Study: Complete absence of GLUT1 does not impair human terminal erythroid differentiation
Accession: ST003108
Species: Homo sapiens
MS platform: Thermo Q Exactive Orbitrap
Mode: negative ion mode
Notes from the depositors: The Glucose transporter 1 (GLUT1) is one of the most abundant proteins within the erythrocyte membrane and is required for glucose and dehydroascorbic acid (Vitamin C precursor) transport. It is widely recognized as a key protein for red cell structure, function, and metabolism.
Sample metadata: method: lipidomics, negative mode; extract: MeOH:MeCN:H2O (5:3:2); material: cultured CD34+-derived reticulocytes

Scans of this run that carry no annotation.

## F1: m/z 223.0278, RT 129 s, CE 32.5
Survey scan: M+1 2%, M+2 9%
# +++ >20%
223.0277
# ++ 5-20%
61.9868 / 74.9892 / 59.0123
# + <5%
187.9128 / 102.9465

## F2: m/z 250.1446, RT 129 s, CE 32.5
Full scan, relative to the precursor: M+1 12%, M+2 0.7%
# +++ >20%
250.1445
# + <5%
61.9867 / 193.6939 / 197.0942 / 190.5669 / 217.3858 / 86.3143 / 78.4074 / 114.5668 / 69.3061 / 73.3308 / 70.1237 / 63.6310 / 53.1799 / 53.3231

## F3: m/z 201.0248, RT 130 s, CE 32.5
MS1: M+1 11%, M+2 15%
# +++ >20%
59.0123
# ++ 5-20%
201.0247 / 157.0347 / 99.9243
# + <5%
159.0138 / 92.1000 / 125.0957 / 87.0067 / 70.9696 / 134.1396 / 69.9720 / 58.0094

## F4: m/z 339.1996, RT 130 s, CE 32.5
# +++ >20%
339.2005 / 221.1175
# ++ 5-20%
59.0123 / 197.0271 / 283.1388
# + <5%
240.1006 / 94.9555 / 55.8983 / 124.0588

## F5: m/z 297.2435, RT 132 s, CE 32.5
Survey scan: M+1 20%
# +++ >20%
297.2433
# + <5%
253.2530

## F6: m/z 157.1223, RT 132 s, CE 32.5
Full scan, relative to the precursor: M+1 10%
# +++ >20%
157.1222 / 113.9249
# ++ 5-20%
59.0123 / 98.9376 / 113.0956
# + <5%
92.1021 / 97.0647 / 92.0971 / 84.0998

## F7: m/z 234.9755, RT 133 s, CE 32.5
# +++ >20%
59.0123
# ++ 5-20%
207.9512
# + <5%
148.9380 / 131.9715 / 92.1028 / 175.9616 / 102.9323 / 234.9753 / 190.9862 / 142.8544 / 184.1422 / 128.9398 / 103.0993

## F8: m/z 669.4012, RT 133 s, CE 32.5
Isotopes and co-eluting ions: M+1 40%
# +++ >20%
393.2292 / 220.1476 / 410.7884 / 283.1293 / 181.0770 / 109.8463 / 51.0614

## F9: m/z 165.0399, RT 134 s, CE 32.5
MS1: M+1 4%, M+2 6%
# +++ >20%
149.0084
# ++ 5-20%
165.0398 / 74.9892
# + <5%
92.9998 / 91.0206 / 95.8844

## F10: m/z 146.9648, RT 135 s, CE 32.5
# +++ >20%
61.9869

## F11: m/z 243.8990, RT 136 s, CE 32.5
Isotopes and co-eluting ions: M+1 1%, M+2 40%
# +++ >20%
61.9869 / 197.9057
# ++ 5-20%
243.8988
# + <5%
151.9119 / 115.9192 / 92.1010 / 158.8508 / 228.8742

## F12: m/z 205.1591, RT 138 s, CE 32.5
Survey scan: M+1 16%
# +++ >20%
205.1591
# + <5%
205.1998

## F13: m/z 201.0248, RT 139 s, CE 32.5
# +++ >20%
59.0123
# ++ 5-20%
201.0243 / 157.0343 / 99.9243
# + <5%
92.1015 / 159.0141 / 78.9576

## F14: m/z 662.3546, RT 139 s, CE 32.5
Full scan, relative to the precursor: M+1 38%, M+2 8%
# +++ >20%
61.9869
# + <5%
202.8254 / 604.2131 / 177.8255 / 64.9657

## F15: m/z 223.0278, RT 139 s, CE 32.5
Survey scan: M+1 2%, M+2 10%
# +++ >20%
223.0279
# ++ 5-20%
59.0123
# + <5%
63.9303 / 61.9737

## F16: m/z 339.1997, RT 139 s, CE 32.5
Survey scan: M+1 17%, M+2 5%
# +++ >20%
339.1991 / 92.1007
# ++ 5-20%
183.0116 / 150.9872 / 256.8701 / 51.9739

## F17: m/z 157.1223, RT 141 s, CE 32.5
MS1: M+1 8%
# +++ >20%
157.1223 / 113.9250
# ++ 5-20%
59.0124 / 98.9377 / 113.0959
# + <5%
57.0329 / 139.0751 / 85.0643

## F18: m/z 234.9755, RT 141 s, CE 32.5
# +++ >20%
59.0124
# ++ 5-20%
207.9513
# + <5%
148.9376 / 131.9716 / 175.9631 / 89.9242 / 221.0548 / 102.9322

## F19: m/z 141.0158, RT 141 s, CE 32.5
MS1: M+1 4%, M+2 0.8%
# +++ >20%
59.0124

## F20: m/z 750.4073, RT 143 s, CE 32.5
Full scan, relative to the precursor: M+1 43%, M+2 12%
# +++ >20%
61.9869
# ++ 5-20%
92.1013
# + <5%
100.8692 / 364.0831 / 247.2831 / 230.9169 / 238.1581 / 63.9619

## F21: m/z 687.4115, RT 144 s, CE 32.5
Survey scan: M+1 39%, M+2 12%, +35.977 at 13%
# +++ >20%
247.1695 / 395.2451 / 190.0991 / 92.1013 / 59.0123 / 291.1595
# ++ 5-20%
207.1416 / 409.4816 / 429.4491 / 58.9077 / 61.0441

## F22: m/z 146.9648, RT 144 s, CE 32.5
# +++ >20%
61.9869

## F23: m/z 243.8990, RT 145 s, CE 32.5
# +++ >20%
61.9868 / 197.9058
# ++ 5-20%
243.8991 / 115.9192
# + <5%
92.1004 / 151.9121 / 66.0109 / 155.0227 / 63.9749

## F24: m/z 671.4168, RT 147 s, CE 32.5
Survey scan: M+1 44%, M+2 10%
# +++ >20%
653.4070 / 257.1544 / 277.1816 / 233.1547 / 59.0122 / 427.7493 / 283.1449 / 231.1766 / 189.7895 / 332.9597 / 174.1804 / 496.9859

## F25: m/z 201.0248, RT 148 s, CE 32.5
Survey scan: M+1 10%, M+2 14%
# +++ >20%
59.0123
# ++ 5-20%
201.0248 / 157.0343 / 99.9246
# + <5%
159.0137 / 92.1010 / 144.8584 / 169.1409 / 125.0969 / 50.9892

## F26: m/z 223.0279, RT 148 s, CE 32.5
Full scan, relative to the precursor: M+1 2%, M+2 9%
# +++ >20%
223.0278
# ++ 5-20%
74.9893
# + <5%
92.9998 / 149.0086 / 84.0080

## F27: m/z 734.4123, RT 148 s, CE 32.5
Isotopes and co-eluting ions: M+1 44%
# +++ >20%
61.9869
# + <5%
92.0979 / 92.1036 / 491.5703

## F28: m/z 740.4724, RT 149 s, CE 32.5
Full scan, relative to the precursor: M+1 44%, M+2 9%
# +++ >20%
171.1018 / 255.2317
# ++ 5-20%
152.9861 / 76.9738 / 151.1211 / 57.8899

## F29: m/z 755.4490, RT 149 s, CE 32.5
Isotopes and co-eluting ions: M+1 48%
# +++ >20%
83.0236 / 92.1005
# ++ 5-20%
84.0062 / 222.2481 / 688.1788 / 201.8446 / 409.9396 / 579.2747 / 130.9984 / 53.0009
# + <5%
57.0872

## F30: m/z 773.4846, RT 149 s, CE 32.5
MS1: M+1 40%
# +++ >20%
92.0995 / 59.0124 / 277.1804 / 363.0476 / 315.1583 / 133.0772 / 72.0693 / 92.8873

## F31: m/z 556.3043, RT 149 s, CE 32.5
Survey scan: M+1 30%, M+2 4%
# +++ >20%
331.2635 / 108.0962 / 283.1278 / 239.9525 / 141.1506
# ++ 5-20%
240.0583 / 340.9229

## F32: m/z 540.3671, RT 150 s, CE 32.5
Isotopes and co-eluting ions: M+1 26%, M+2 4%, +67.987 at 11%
# +++ >20%
466.3311 / 78.9574 / 59.0124 / 168.0424 / 69.0125 / 338.2162 / 241.1606 / 95.0239

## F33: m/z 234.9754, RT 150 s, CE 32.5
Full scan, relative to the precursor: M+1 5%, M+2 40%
# +++ >20%
59.0123
# + <5%
207.9517 / 148.9378 / 131.9715 / 102.9321 / 197.0186 / 53.9043 / 73.9735 / 59.0779

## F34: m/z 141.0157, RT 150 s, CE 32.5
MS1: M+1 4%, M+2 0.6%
# +++ >20%
59.0123

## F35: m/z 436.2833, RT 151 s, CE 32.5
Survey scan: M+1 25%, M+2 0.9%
# +++ >20%
436.2847 / 78.9576 / 196.0373 / 59.0123 / 140.0103 / 239.2374
# ++ 5-20%
110.1032 / 231.9355 / 70.8892

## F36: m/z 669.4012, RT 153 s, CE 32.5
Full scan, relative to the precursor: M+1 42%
# +++ >20%
669.4019 / 221.1536 / 277.1819 / 421.8200 / 59.0123 / 451.2346 / 254.9550 / 210.0060 / 350.0634 / 303.0728 / 106.9897 / 83.9400 / 57.0765

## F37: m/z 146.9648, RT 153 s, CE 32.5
# +++ >20%
61.9869
# + <5%
92.1017

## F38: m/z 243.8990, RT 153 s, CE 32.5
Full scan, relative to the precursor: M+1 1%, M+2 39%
# +++ >20%
61.9869 / 197.9054
# ++ 5-20%
243.8993 / 115.9194
# + <5%
92.0991 / 151.9129 / 177.0141 / 92.1044

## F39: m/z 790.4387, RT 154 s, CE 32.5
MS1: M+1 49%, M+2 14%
# +++ >20%
61.9869
# ++ 5-20%
709.8071 / 272.0251 / 133.8377

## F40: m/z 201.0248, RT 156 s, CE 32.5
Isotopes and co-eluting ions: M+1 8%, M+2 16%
# +++ >20%
59.0124
# ++ 5-20%
201.0247 / 157.0345 / 92.1008
# + <5%
99.9241 / 159.0135 / 125.0959 / 148.9027 / 102.1075

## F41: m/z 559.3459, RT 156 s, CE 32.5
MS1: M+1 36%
# +++ >20%
59.0124 / 199.0791 / 92.0996 / 559.3474
# ++ 5-20%
269.1582 / 284.2686 / 277.1823 / 299.1684 / 199.1165 / 224.1380 / 425.8087 / 400.8986 / 294.8422 / 94.0570 / 66.0366 / 50.9594

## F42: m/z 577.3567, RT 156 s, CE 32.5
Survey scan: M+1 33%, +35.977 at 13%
# +++ >20%
59.0124 / 199.0793 / 559.3447 / 92.1002 / 277.1811
# ++ 5-20%
247.1001 / 342.8911 / 169.9359 / 54.9459 / 141.0145

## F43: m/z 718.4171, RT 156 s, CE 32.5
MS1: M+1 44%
# +++ >20%
61.9868
# + <5%
92.1010

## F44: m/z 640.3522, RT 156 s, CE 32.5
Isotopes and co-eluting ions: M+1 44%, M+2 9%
# +++ >20%
61.9869 / 92.0995 / 116.9273
# ++ 5-20%
462.8701 / 94.8588 / 575.0684 / 331.7573

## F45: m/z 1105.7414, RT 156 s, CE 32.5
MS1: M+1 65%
# +++ >20%
283.2647 / 508.3433
# ++ 5-20%
601.9240 / 642.5641

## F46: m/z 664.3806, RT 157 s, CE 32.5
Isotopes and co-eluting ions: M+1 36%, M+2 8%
# +++ >20%
59.0123 / 141.0158 / 92.0996
# ++ 5-20%
551.1969 / 65.0224

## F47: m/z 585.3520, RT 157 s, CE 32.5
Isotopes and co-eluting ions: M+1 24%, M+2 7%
# +++ >20%
61.9869
# ++ 5-20%
92.1013 / 284.2676 / 283.2635 / 285.2697 / 467.7661 / 471.7211 / 54.0482
# + <5%
65.9940

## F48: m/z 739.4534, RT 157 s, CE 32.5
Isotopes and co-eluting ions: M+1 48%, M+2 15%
# +++ >20%
83.0236
# + <5%
92.1005 / 425.8062 / 305.0083 / 343.3258 / 132.8974 / 77.9661

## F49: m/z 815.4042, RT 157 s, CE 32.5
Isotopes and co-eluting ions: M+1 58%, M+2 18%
# +++ >20%
115.9192 / 158.9746 / 100.9323
# ++ 5-20%
418.4841 / 92.1006 / 466.2525 / 64.0630 / 61.0384

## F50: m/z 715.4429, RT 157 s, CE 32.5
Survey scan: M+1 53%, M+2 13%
# +++ >20%
92.1015 / 632.2858 / 621.7413 / 393.6814 / 171.0154 / 235.8439 / 263.2570 / 54.0802 / 52.9825

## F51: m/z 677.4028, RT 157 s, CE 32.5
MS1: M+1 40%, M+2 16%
# +++ >20%
299.1624 / 651.7612
# ++ 5-20%
222.9545 / 655.7163 / 347.2252 / 446.3259 / 92.0977 / 118.9806 / 259.1812

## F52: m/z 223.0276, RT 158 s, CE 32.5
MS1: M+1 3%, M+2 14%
# +++ >20%
223.0278
# ++ 5-20%
74.9892
# + <5%
61.9869 / 92.1000 / 59.0125

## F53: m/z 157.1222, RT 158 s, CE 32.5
# +++ >20%
157.1223 / 113.9249 / 59.0124 / 98.9376
# ++ 5-20%
113.0957 / 92.1016
# + <5%
114.9327 / 85.0643 / 63.8841

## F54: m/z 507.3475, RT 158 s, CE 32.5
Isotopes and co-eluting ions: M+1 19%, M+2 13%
# +++ >20%
434.3189 / 435.3269
# + <5%
351.7401 / 289.8367 / 70.8813

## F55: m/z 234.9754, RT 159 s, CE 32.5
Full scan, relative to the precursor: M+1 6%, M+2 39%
# +++ >20%
59.0123
# ++ 5-20%
207.9518
# + <5%
148.9383 / 131.9718 / 234.9738 / 175.9623 / 92.1028 / 92.0980 / 112.9003 / 70.0598 / 68.9493

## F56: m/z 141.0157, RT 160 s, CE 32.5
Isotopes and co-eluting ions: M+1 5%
# +++ >20%
59.0123

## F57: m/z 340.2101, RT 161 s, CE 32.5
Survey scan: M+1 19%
# +++ >20%
61.9868
# + <5%
92.0989 / 61.0581 / 151.9210

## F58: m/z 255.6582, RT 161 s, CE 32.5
# +++ >20%
255.2327
# + <5%
255.2877

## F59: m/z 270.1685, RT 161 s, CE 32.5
# +++ >20%
92.1026 / 232.8192 / 99.9207 / 192.8245 / 121.9564

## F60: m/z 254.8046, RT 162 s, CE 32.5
# +++ >20%
92.1004 / 69.0465 / 52.0152

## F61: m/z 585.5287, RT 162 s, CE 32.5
# +++ >20%
255.2327
# + <5%
255.2599 / 92.0994 / 354.9194

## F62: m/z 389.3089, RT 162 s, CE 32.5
# +++ >20%
59.0123
# + <5%
197.9671 / 203.8479 / 108.8612 / 155.1084

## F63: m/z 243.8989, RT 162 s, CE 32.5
# +++ >20%
61.9869 / 197.9056
# ++ 5-20%
243.8993
# + <5%
115.9194 / 151.9125 / 141.8467
